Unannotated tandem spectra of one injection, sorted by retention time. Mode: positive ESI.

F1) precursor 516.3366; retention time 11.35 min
96.0543	5
106.0717	5
111.0821	6
123.0390	5
132.0427	8
134.0602	29
145.1011	6
160.0047	6
160.0395	67
160.9931	5
165.1193	6
178.0492	100
179.0557	7
180.0601	6
196.0325	5
196.0576	14
207.9598	5
238.0710	41
239.0842	8
283.2672	10
284.2608	8
356.1841	5

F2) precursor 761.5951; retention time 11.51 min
125.0216	3
184.0736	67
185.0768	6
191.1431	4
381.2974	9
403.2812	100
404.2842	26
405.2890	4
581.4184	3

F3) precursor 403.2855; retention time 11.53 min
95.0497	5
113.0592	27
115.9531	8
116.9720	4
117.9643	6
125.0012	7
125.0196	6
137.0591	52
148.9652	4
149.9818	4
163.0798	6
177.0934	6
181.1210	6
184.0688	5
247.9324	7
289.9327	4
311.2837	4
321.2740	4
333.9430	4
339.2204	4
343.2555	4
403.2818	100

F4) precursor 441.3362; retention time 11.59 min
135.1174	3
149.1284	2
158.0337	61
159.0378	5
159.1133	2
160.0528	4
161.0552	3
176.0459	3
176.9860	3
177.0915	3
185.0987	2
199.0722	8
200.0756	2
213.0849	2
303.2670	2
305.2812	32
306.2875	5
441.3310	100

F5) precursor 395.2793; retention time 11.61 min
116.9735	28
116.9825	27
131.0001	19
143.0007	22
145.0164	16
148.9620	35
158.9962	29
167.0372	25
169.0128	15
170.9961	29
173.0090	50
174.9914	100
176.9872	51
177.0030	37
185.0114	32
187.0253	19
189.0059	96
191.0024	39
199.0056	18
199.0261	31
203.0215	22
209.0809	16

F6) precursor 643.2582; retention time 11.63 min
85.9610	2
95.0698	2
128.9553	2
135.1195	1
165.0816	1
211.1488	2
219.1282	1
229.0361	2
282.9614	2
291.1915	1
300.9806	1
307.2368	2
310.9384	1
337.2535	1
375.1561	2
485.3631	1
540.3809	1
611.3163	2
640.4032	2
641.3986	3
641.4410	2
643.2499	100

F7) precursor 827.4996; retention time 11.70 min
133.0898	14
141.9293	14
149.1791	14
184.0736	21
217.1910	20
236.8337	14
249.1388	15
305.9810	47
331.1844	24
335.2566	17
379.2785	17
381.3165	65
395.2463	17
407.3290	15
469.2718	17
469.3167	33
519.2927	100
520.3016	35
549.2696	57
567.5346	15
647.4122	16
825.5145	15

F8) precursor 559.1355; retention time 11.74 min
134.0469	2
165.0567	2
223.0684	3
225.0521	5
226.0443	3
227.0409	9
227.1715	2
281.0495	3
285.0104	5
286.0060	2
287.0121	3
299.0618	5
300.0624	3
301.0612	5
302.0622	2
305.0146	2
355.0688	5
357.0686	7
358.0672	3
373.0883	2
557.4536	3
559.1334	100

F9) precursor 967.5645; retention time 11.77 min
161.1213	6
184.0715	8
184.8868	5
205.9090	5
292.2049	5
299.7939	5
306.9839	5
365.1607	5
367.2403	4
420.3530	5
519.2777	5
554.3049	5
562.2195	4
575.3337	5
580.0369	5
656.3231	5
659.3923	8
711.3281	9
725.5078	5
781.8463	7
827.4915	9
967.5516	100

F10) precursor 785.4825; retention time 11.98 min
184.0733	100
185.0775	10
405.2987	8
406.3250	3
491.2637	6
535.2847	4
785.4786	31

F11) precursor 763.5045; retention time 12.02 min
109.1028	4
179.1438	3
184.0738	100
185.0773	24
186.0786	8
259.2070	3
307.2266	12
351.2563	3
352.2536	3
760.5616	4

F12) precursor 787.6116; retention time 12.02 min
184.0393	5
184.0735	100
185.0770	10
405.2966	36
406.3033	9
407.3102	3
491.2661	5
536.2888	3
785.4794	23

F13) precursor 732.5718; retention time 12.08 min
169.1564	8
184.0738	100
185.0729	10
214.0459	5
251.0709	5
262.2566	23
263.2383	14
268.2664	8
272.2575	10
280.2628	20
281.2443	8
298.2774	7
349.2709	6
351.1796	9
357.2793	5
405.2975	12
406.3092	8
534.4846	5
552.5051	15
553.5126	9
730.4211	5
730.5292	5

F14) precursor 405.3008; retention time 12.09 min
107.0840	2
119.0845	4
125.0222	4
135.1118	2
147.1187	2
150.1759	2
176.0440	2
177.0441	2
178.9631	2
199.0925	2
207.1667	2
232.2225	2
235.1100	2
265.0927	2
280.1298	2
286.8029	2
323.2223	2
323.3086	3
331.1498	2
339.2262	11
357.2279	3
405.2981	100

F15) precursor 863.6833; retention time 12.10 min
405.2974	10
406.2978	4
479.3499	3
481.2985	4
481.3654	100
482.3691	26
483.3426	7
483.3703	7
485.3650	4

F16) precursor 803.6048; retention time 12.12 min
184.0737	21
185.0780	3
283.9985	4
361.2733	3
405.2978	98
406.3012	22
407.3062	5
419.2741	4
420.2778	4
421.2925	100
422.2975	29
423.2972	6

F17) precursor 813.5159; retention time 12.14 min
104.0456	1
135.1172	1
147.1213	1
184.0754	6
186.9467	1
245.1338	2
335.2560	2
336.2631	2
337.1071	1
337.2749	1
353.0904	1
405.3022	2
421.2845	1
433.1788	1
519.2936	17
520.2946	5
521.3018	1
535.2888	8
536.2987	4
651.4653	1
811.4894	1
813.5085	100

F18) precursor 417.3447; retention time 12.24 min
119.0868	9
123.1221	8
131.0847	7
133.0341	8
145.0995	9
147.1195	29
149.1276	7
151.0741	60
159.1202	20
161.1330	100
162.1369	12
177.0035	7
177.0926	14
189.1695	7
191.1056	39
205.1250	13
255.2116	61
256.2117	12
273.2225	91
274.2242	17
333.1782	15
335.1880	9

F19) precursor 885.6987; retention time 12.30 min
454.3413	100
455.3476	30
456.3485	4

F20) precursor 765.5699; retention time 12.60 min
121.1020	10
184.0731	100
185.0769	10
186.0853	6
189.1742	6
217.1965	15
235.2102	7
247.1690	9
309.2512	27
310.2625	10
313.2755	12
335.2596	32
337.2491	13
355.2601	40
356.2598	6
357.2787	42
358.2781	12
373.2311	6
373.2750	48
374.2771	21
391.2845	17
392.2939	10

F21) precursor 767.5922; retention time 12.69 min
163.1491	5
184.0738	92
185.0803	7
195.1402	5
196.0585	4
201.1595	5
209.1592	5
221.1599	5
229.1549	5
249.1771	4
261.1804	4
276.2085	8
313.2691	6
315.1129	5
339.2744	15
355.2784	4
357.2787	100
358.2810	24
359.2832	5
375.2845	5
625.5204	5
767.5823	5

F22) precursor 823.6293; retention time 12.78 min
169.0491	5
189.1660	7
192.1030	5
226.8303	5
249.0895	5
279.1548	6
281.2842	5
300.2637	5
305.9802	12
316.8523	5
320.0576	5
347.1793	5
363.2848	7
366.1536	5
423.3054	100
424.2682	6
424.3083	26
425.3029	7
443.3119	5
548.3376	6
563.4122	5
621.0768	5

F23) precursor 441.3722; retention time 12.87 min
119.0880	7
123.1166	8
127.1147	7
145.1080	7
147.1169	9
149.0992	12
169.0933	10
175.1432	8
185.1286	7
189.1633	12
193.0881	12
227.1771	7
235.1731	15
239.1832	7
241.1824	7
255.2163	10
273.2267	10
287.2332	9
293.1350	8
341.3016	8
405.3388	8
441.3766	100

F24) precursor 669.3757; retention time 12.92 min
148.9891	4
151.0730	5
201.0055	5
231.1082	4
242.1955	5
286.0284	18
305.2154	7
306.2788	100
307.1590	6
307.2869	19
318.0503	17
320.0478	9
346.0309	5
346.0860	5
364.0975	9
407.1414	5
414.9810	5
444.1572	5
496.4667	7
622.0226	19
666.5282	4
669.3768	10

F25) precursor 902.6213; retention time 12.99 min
215.1816	4
321.2577	3
339.2697	19
340.2744	5
357.2825	7
358.2837	4
492.3121	100
493.3167	40
494.3220	5
510.3230	3
848.5944	3

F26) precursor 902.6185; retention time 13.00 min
321.2580	5
339.2675	16
340.2754	3
357.2792	8
492.3104	100
493.3151	33
494.3182	5
510.3183	3
848.5902	3
866.5924	5

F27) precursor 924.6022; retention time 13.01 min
184.0701	5
201.9997	3
216.9304	3
284.7725	4
287.0796	3
305.9849	4
313.7313	3
325.0010	3
406.3221	3
488.3594	3
523.3635	4
532.3036	6
533.3010	4
622.2711	3
687.1493	3
772.5466	3
902.1022	4
910.7945	3
921.9992	20
922.0577	11
923.0026	5
924.5941	100

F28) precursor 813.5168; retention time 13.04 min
180.1017	4
184.0727	30
185.0691	4
243.0902	3
244.1333	2
246.8436	3
317.2119	3
335.2449	4
339.2936	3
365.1525	2
401.2886	3
423.3134	3
424.2390	3
519.2932	18
520.2948	3
521.3029	3
535.2839	13
536.2882	5
736.1102	2
810.5576	4
811.5106	3
813.5139	100

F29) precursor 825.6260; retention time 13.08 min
145.0968	5
173.1099	4
184.0760	5
219.1737	4
225.1671	4
266.2839	4
287.2025	4
289.2072	4
305.9856	4
306.9793	5
339.2605	5
357.2827	13
358.2851	4
397.3106	90
398.3137	33
415.3302	5
423.2458	4
423.3083	100
424.3172	28
425.3016	6
437.1987	7
754.5719	4

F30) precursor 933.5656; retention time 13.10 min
131.0706	3
173.1335	3
179.1433	3
259.2087	5
277.2144	7
278.1993	3
285.9935	3
305.9683	3
309.1947	3
313.2706	11
314.2754	4
351.2105	3
589.4863	5
590.4942	4
607.2823	3
615.4622	4
629.2627	6
655.3308	9
681.3124	4
681.3600	8
771.4875	5
933.5543	100

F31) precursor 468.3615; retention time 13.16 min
109.0980	3
147.1224	3
160.0780	11
177.9854	3
179.0684	3
186.0650	28
187.0366	5
187.0723	5
243.1786	3
249.1764	3
285.1801	5
294.1299	3
296.1623	3
305.2842	13
306.2902	3
321.8165	3
326.1913	3
371.8008	3
381.1899	3
405.2237	3
424.1764	3
468.3573	100

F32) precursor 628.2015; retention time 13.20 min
167.0588	12
223.0639	87
224.0653	13
225.0441	50
226.0490	8
266.9988	14
281.0529	11
285.0111	49
286.0110	19
287.0053	8
299.0616	72
300.0641	12
301.0616	14
341.0091	7
355.0703	100
356.0721	32
357.0643	12
359.0298	33
371.1038	19
372.1008	8
373.0883	8
429.0892	7

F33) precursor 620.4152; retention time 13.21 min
287.9457	3
289.9432	7
290.9264	4
291.9414	3
329.9600	4
331.9563	10
333.9505	4
351.9593	6
353.9559	4
393.9700	21
395.9660	4
413.9780	14
415.9749	10
455.9878	18
457.9866	6
475.9930	22
477.9906	38
478.9867	4
540.0072	100
541.0087	9
558.0173	34
559.0215	3

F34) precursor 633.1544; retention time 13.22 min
137.0612	2
167.0583	3
223.0628	6
225.0593	5
226.0450	2
227.0414	3
277.1763	3
285.0160	3
286.0056	4
287.0058	4
299.0659	6
300.0666	3
301.0648	5
355.0670	6
356.0729	4
357.0702	9
358.0709	3
361.0269	4
362.0261	3
519.4019	3
545.2525	3
633.1508	100

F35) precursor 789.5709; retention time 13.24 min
135.1201	1
184.0747	15
185.0788	2
186.0765	2
219.1772	1
223.1574	1
337.2705	2
349.2329	1
357.2804	1
358.2810	1
359.2877	1
397.1967	1
397.2712	5
398.2714	2
415.2459	1
415.2836	5
416.2859	1
433.2979	1
611.4735	1
786.6019	1
787.5488	1
789.5630	100

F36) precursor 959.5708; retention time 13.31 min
138.9114	2
163.1563	2
211.0115	2
261.2146	2
287.2502	2
334.8099	2
335.2452	2
335.2686	2
345.1509	2
352.1865	2
394.1499	2
519.2927	2
531.3541	2
649.4924	2
681.3463	16
682.3412	5
691.3468	2
752.5727	2
782.5828	2
789.5770	3
929.3926	2
959.5688	100

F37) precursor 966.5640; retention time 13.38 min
91.0381	14
227.0368	16
261.2214	30
279.0885	16
332.1394	22
333.1534	16
335.1512	33
335.2557	100
336.1574	14
336.2610	24
337.1531	15
337.2664	15
413.1893	13
497.3082	33
659.3670	36
660.3658	13
831.4560	38
832.4582	27
833.4504	14
834.4581	13
962.5845	37
963.5747	24

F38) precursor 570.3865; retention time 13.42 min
97.1012	5
121.1027	5
165.0925	6
171.1125	5
182.0513	100
183.0532	8
194.0487	28
196.0640	33
197.0449	5
250.1137	25
251.1184	7
283.2624	12
284.2945	14
285.2923	6
311.2979	11
312.3240	14
502.3237	22
503.3215	5
514.3226	20
515.3112	6
568.5547	20
570.3893	27

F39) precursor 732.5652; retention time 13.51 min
134.9798	5
184.0734	100
185.0762	10
245.2232	4
262.2541	8
263.2438	5
277.1821	4
280.2678	13
281.2694	3
298.2777	7
299.2787	6
314.2684	4
414.2977	4
453.2248	4
516.4669	3
534.4787	4
534.5168	4
552.4976	24
553.5039	12
554.4966	3
570.5139	5
589.4424	3

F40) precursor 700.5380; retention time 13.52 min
95.0860	6
96.0832	7
111.1176	6
135.1119	6
146.9837	6
148.0941	6
184.0745	100
185.0679	6
193.0839	6
196.0019	6
248.2397	26
249.2366	10
254.1908	6
261.2216	6
262.2443	13
271.1685	7
290.1676	6
502.4550	6
514.4639	6
573.4955	16
574.4803	7
575.5002	10

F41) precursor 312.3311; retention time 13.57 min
88.0762	100
97.0629	50
102.0926	82
105.0357	45
121.0628	41
121.0964	43
125.0951	44
133.1017	52
159.1556	59
169.8652	45
181.1659	44
200.2036	47
205.0592	52
218.8649	82
220.8846	57
242.2460	45
243.1040	53
247.0457	43
251.2326	50
268.3002	43
307.7039	42
309.8192	44

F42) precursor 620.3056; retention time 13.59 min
287.9507	4
289.9442	6
329.9582	4
331.9561	11
351.9601	7
353.9587	4
373.9675	4
393.9733	23
413.9786	15
415.9725	13
455.9882	21
457.9852	7
460.2258	5
461.2349	6
475.9949	23
477.9901	39
540.0070	100
541.0093	10
558.0184	35
561.2859	62
562.2897	23
593.2803	9

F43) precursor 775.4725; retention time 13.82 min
133.1024	12
184.0744	35
233.1920	17
255.0026	13
304.1230	15
307.2262	55
308.2310	18
332.1548	14
335.1551	21
335.2565	24
336.2654	16
337.1538	15
362.3001	18
382.1711	16
469.2760	48
470.2832	14
493.2729	15
497.3073	30
771.4953	55
772.4965	100
773.4948	23
773.5657	14

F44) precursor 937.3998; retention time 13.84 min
123.1066	5
157.0802	6
219.1270	6
304.1111	4
307.2146	5
341.2143	7
359.2190	5
398.1931	5
491.2623	14
492.2566	5
508.1303	4
519.2872	5
681.3505	5
769.3748	7
769.4869	100
770.3983	7
770.4886	46
771.4863	13
773.4869	5
934.2042	5
935.4722	8
935.5654	56

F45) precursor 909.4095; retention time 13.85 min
95.0854	10
204.0882	8
257.0331	8
261.2216	8
293.1765	8
305.9799	23
317.8492	8
329.9944	9
405.2246	9
456.1788	12
491.2633	22
559.7578	8
653.3098	14
654.3128	9
661.3544	9
757.4695	9
769.3486	10
769.4881	100
770.3495	9
770.5001	50
771.4944	12
797.3082	8

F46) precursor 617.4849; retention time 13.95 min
145.1020	10
287.9426	10
317.2138	9
329.9627	13
331.9466	12
335.2205	23
339.2536	16
349.9681	12
351.9604	9
352.9498	12
393.9750	12
413.9777	17
415.9751	9
455.9838	24
457.9964	9
475.9991	25
477.9862	23
540.0056	64
558.0115	34
561.2855	9
615.4800	12
617.4770	100

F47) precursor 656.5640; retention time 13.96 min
147.1170	6
157.1197	4
165.1306	4
176.9084	4
182.0496	4
191.8969	6
198.0625	5
203.1063	4
213.1641	4
267.1228	5
273.2285	5
274.0701	4
282.2791	31
285.9154	4
309.2588	4
373.1676	7
482.5103	4
542.3968	4
546.4502	4
638.5663	5
639.5485	6
656.5602	100

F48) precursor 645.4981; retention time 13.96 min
106.0789	6
110.0922	6
119.0850	7
123.0399	5
137.1315	7
165.0500	5
179.1324	7
184.8840	6
210.9644	6
277.1783	5
280.8702	6
292.8690	5
323.1429	7
329.2350	5
373.3075	6
377.9166	5
487.1154	6
519.3806	5
587.4666	5
643.4583	9
643.7560	5
645.4899	100

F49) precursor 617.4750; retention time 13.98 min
125.9879	9
207.9789	8
247.9351	11
289.9469	14
311.9454	11
329.9623	16
331.9552	11
333.9397	10
335.2220	16
336.9520	9
339.2505	21
373.9588	11
393.9690	26
411.9829	8
413.9701	11
415.9792	10
455.9916	37
475.9984	32
477.9850	35
540.0078	100
558.0099	27
617.4769	76

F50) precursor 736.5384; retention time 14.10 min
184.0706	1
282.2732	1
482.3112	1
554.5097	1
556.4739	1
627.4574	1
736.5323	100

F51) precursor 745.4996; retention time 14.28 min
123.1211	5
125.0054	4
148.9993	8
160.1207	5
163.1552	4
175.1500	5
184.0745	100
185.0774	6
226.2112	4
262.2490	7
307.2318	5
324.3240	6
468.2697	4
491.2619	18
492.2609	5
495.2929	13
550.5109	10
573.5020	5
599.5123	4
603.5284	8
621.4893	5
679.4515	5

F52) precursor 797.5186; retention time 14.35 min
159.1371	4
184.0415	5
184.0743	66
185.0732	7
195.1018	4
260.9293	4
299.1422	4
325.1610	5
326.2602	4
377.2779	4
444.9669	5
516.4720	5
517.2807	6
519.3027	7
520.5103	5
538.5258	9
539.5239	8
547.3021	4
604.1279	4
794.5505	4
795.5060	22
797.5143	100

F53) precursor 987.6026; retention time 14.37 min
117.0939	5
240.1077	6
281.9888	6
282.1106	5
284.8073	7
341.0007	6
347.1014	5
393.0710	5
417.2541	5
429.2872	6
527.3080	6
557.3182	6
681.3351	7
683.3745	6
709.3940	8
745.5005	6
818.5480	5
987.5990	100

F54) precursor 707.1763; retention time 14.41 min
134.9831	7
167.0505	4
184.0739	35
223.0621	5
224.0676	8
225.0523	4
283.0511	5
299.0650	6
300.0600	5
301.0586	5
355.0701	5
356.0736	9
357.0691	16
358.0689	4
359.0773	5
361.0345	4
573.4862	10
574.4937	4
595.4644	12
596.4767	9
599.4930	3
707.1705	100

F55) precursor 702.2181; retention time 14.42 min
167.0560	19
184.0743	63
223.0647	35
224.0617	10
225.0428	22
281.0516	12
285.0113	44
297.0870	8
299.0614	52
300.0623	17
341.0154	11
355.0697	100
356.0714	42
357.0675	12
359.0277	53
360.0277	19
361.0287	11
371.0999	15
373.0881	12
429.0890	21
430.0917	8
573.4789	7

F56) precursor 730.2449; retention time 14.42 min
123.1146	6
128.9087	6
147.1121	7
149.1342	10
153.0766	6
184.0728	100
185.0757	11
203.1852	6
219.1487	6
245.2281	6
261.2304	8
262.0686	6
275.1444	6
284.1300	6
304.1980	6
329.3029	6
405.1260	6
434.0468	6
599.4929	13
600.5094	13
621.4830	8
671.4716	6

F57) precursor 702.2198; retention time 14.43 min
167.0570	11
184.0732	25
223.0642	46
224.0643	10
225.0434	28
281.0519	10
285.0107	43
286.0101	12
297.0831	9
299.0618	66
300.0633	13
301.0621	7
341.0189	10
355.0706	100
356.0717	27
357.0661	12
359.0292	50
360.0283	21
361.0252	11
371.1011	19
373.0872	8
429.0927	18

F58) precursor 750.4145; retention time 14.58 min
94.0781	3
133.1031	4
159.1164	3
184.0622	4
203.1492	3
239.9987	4
335.2569	3
361.2845	5
587.4607	5
591.4496	3
627.4534	5
706.4942	3
709.3787	100
710.2744	3
710.3840	55
711.2344	4
711.3853	59
712.3930	14
712.4697	3
717.4875	5
747.5098	3
750.4111	4

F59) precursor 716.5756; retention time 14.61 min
95.0847	11
121.1043	13
163.1519	7
184.0733	41
247.2474	8
252.2693	8
264.2746	14
265.2693	12
272.2672	21
282.2794	31
283.2870	9
294.2044	7
295.1122	6
300.2819	8
355.2155	8
518.4886	13
519.4780	8
536.5020	100
537.4616	9
537.5057	34
554.5175	15
573.4860	8

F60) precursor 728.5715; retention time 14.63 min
121.1038	11
184.0745	56
195.0044	10
259.2398	14
260.2419	7
262.2507	8
272.2620	16
276.2679	100
277.2717	19
291.1928	6
294.2829	6
313.2718	7
314.2728	7
337.2786	10
366.2091	6
368.3188	6
369.3164	5
530.4966	18
531.4984	14
532.4986	5
599.5087	9
710.5948	6

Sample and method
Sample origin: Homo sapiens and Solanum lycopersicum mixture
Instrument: maXis
Material: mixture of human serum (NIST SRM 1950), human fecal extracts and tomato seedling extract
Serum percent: 20
Extract: 70/30 methanol/water, SPE Oasis HLB
Title: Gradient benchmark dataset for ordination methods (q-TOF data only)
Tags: Non targeted LC-MS/MS, metabolomics, Benchmarking dataset, Gradient benchmarking dataset, Pyramid benchmarking dataset
